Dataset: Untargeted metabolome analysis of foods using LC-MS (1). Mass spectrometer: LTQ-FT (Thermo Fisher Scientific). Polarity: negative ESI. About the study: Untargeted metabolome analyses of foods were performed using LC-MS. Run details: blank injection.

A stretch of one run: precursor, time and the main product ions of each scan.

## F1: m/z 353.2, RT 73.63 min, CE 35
mass/charge = 257.2 259.3 309.2 311.3 335.3 337.3
INTENSITY = 7 10 12 5 100 15

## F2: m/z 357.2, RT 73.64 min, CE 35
mass/charge = 313.2 323.4 339.2 341.3
INTENSITY = 8 13 100 7

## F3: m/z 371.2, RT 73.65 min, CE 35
mass/charge = 325.2 327.3 335.1 353.3 355.4
INTENSITY = 7 7 11 100 6

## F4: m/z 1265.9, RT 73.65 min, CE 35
mass/charge = 469.8 1006.1 1106.0 1248.1
INTENSITY = 6 41 100 16

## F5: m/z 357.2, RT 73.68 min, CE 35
mass/charge = 311.2 313.0 323.4 339.3 341.4
INTENSITY = 6 5 9 100 18

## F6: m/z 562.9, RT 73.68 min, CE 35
mass/charge = 255.5 263.1 351.0 378.0 419.6 440.1 449.4 454.3 500.7 515.2 516.4 517.3 519.3 526.9 529.7 539.9 544.4 545.1
INTENSITY = 28 17 38 29 28 17 33 19 29 30 58 70 64 88 17 17 100 74

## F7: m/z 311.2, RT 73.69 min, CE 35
mass/charge = 183.1 184.1 197.8 239.3 249.2 267.1 293.1 311.2
INTENSITY = 100 23 12 5 20 11 51 14

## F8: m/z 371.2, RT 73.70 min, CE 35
mass/charge = 301.4 325.2 327.2 353.2
INTENSITY = 5 10 7 100

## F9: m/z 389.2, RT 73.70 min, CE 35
mass/charge = 167.1 205.3 227.2 243.1 245.4 261.3 275.3 283.2 289.2 293.0 327.4 335.3 343.1 345.2 353.3 371.2 372.1 373.5
INTENSITY = 7 18 9 12 8 18 10 8 43 11 18 9 23 16 29 100 66 14

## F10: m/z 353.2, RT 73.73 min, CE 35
mass/charge = 259.3 285.2 297.3 306.9 309.2 335.3 336.7 337.4
INTENSITY = 13 7 6 6 20 100 8 20

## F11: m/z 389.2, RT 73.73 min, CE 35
mass/charge = 159.1 191.4 233.1 247.3 261.3 273.1 275.2 289.6 303.5 309.3 311.4 315.4 329.6 343.2 345.3 346.3 353.3 371.3
INTENSITY = 9 7 17 8 36 8 24 9 12 10 10 7 11 16 20 21 24 100

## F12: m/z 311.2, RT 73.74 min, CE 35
mass/charge = 127.0 169.9 183.0 184.0 185.1 197.1 212.2 239.2 247.2 249.0 249.6 265.3 267.2 282.9 283.6 293.2 311.3
INTENSITY = 5 8 100 33 9 18 8 8 15 18 4 9 22 4 4 86 23

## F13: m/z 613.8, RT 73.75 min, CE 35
mass/charge = 412.2 424.1 443.5 449.8 484.3 490.2 517.3 522.2 523.2 540.1 547.4 548.9 566.8 568.1 576.2 577.2 595.0 596.1
INTENSITY = 17 53 26 15 16 39 65 33 62 16 62 17 31 70 47 100 44 60

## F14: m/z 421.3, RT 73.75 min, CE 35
mass/charge = 155.2 199.1 219.3 325.2 329.1 337.1 339.6 341.4 357.3 363.1 375.0 376.2 377.2 391.1 392.3 394.0 403.2 405.1
INTENSITY = 13 9 11 8 11 12 18 18 24 9 100 10 20 12 17 10 59 8

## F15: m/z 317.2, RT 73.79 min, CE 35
mass/charge = 299.3
INTENSITY = 100

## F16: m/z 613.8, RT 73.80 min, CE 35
mass/charge = 315.4 336.0 361.3 413.2 466.3 497.4 506.3 512.2 517.8 530.1 541.3 545.8 567.0 567.7 569.4 595.4 596.4 599.6
INTENSITY = 11 20 9 20 27 13 39 21 36 11 18 67 90 35 100 41 40 20

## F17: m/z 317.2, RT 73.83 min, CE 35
mass/charge = 299.3 301.2
INTENSITY = 100 6

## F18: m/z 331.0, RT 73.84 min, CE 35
mass/charge = 143.0 235.1 269.1 285.2 303.5 311.3 312.6 313.3 314.2 315.4
INTENSITY = 5 8 6 5 7 6 16 100 6 5

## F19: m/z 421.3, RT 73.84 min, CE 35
mass/charge = 135.2 239.3 325.5 339.2 341.3 346.2 349.3 353.2 357.3 361.5 363.5 375.3 377.0 385.2 388.5 403.1 403.9 415.5
INTENSITY = 10 8 22 13 100 11 22 26 33 11 10 16 38 70 22 86 24 14

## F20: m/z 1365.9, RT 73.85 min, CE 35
mass/charge = 1175.0 1195.3 1250.2 1366.2
INTENSITY = 14 100 36 28

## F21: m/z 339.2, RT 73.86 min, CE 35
mass/charge = 183.0 184.0 295.2 321.3 323.2 339.5
INTENSITY = 43 6 7 100 14 8

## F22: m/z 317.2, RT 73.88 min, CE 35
mass/charge = 299.3 301.3
INTENSITY = 100 5

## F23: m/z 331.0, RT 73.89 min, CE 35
mass/charge = 234.9 269.3 285.3 312.7 313.4
INTENSITY = 7 13 7 14 100

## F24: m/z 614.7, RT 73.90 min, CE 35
mass/charge = 286.2 291.5 326.3 418.1 492.4 514.0 532.1 541.0 552.1 567.6 568.6 569.6 570.4 577.5 579.3 588.4 596.0 597.5
INTENSITY = 20 19 25 19 17 42 15 30 19 17 100 41 60 18 19 17 26 35

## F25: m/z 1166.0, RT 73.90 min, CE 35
mass/charge = 906.5 1006.1
INTENSITY = 7 100

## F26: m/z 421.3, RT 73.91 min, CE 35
mass/charge = 264.3 276.9 321.4 329.3 339.2 341.2 343.3 353.2 357.4 359.0 369.2 375.1 376.0 378.3 385.1 403.2 404.0 405.3
INTENSITY = 10 10 19 16 50 29 16 12 41 18 7 44 10 17 13 100 29 14

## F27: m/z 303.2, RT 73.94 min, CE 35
mass/charge = 285.2
INTENSITY = 100

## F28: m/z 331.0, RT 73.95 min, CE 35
mass/charge = 185.1 235.2 241.4 287.0 295.1 312.5 313.3 314.5 330.9
INTENSITY = 5 6 6 7 5 13 100 12 5

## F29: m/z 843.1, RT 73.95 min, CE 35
mass/charge = 258.9 429.0 446.3 548.4 796.5 799.5 824.4 825.4 834.7
INTENSITY = 19 10 52 51 100 15 30 21 48

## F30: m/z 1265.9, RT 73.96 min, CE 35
mass/charge = 380.0 390.4 1006.2 1106.0 1183.6 1189.4 1204.9 1229.0
INTENSITY = 15 9 31 100 11 26 24 60
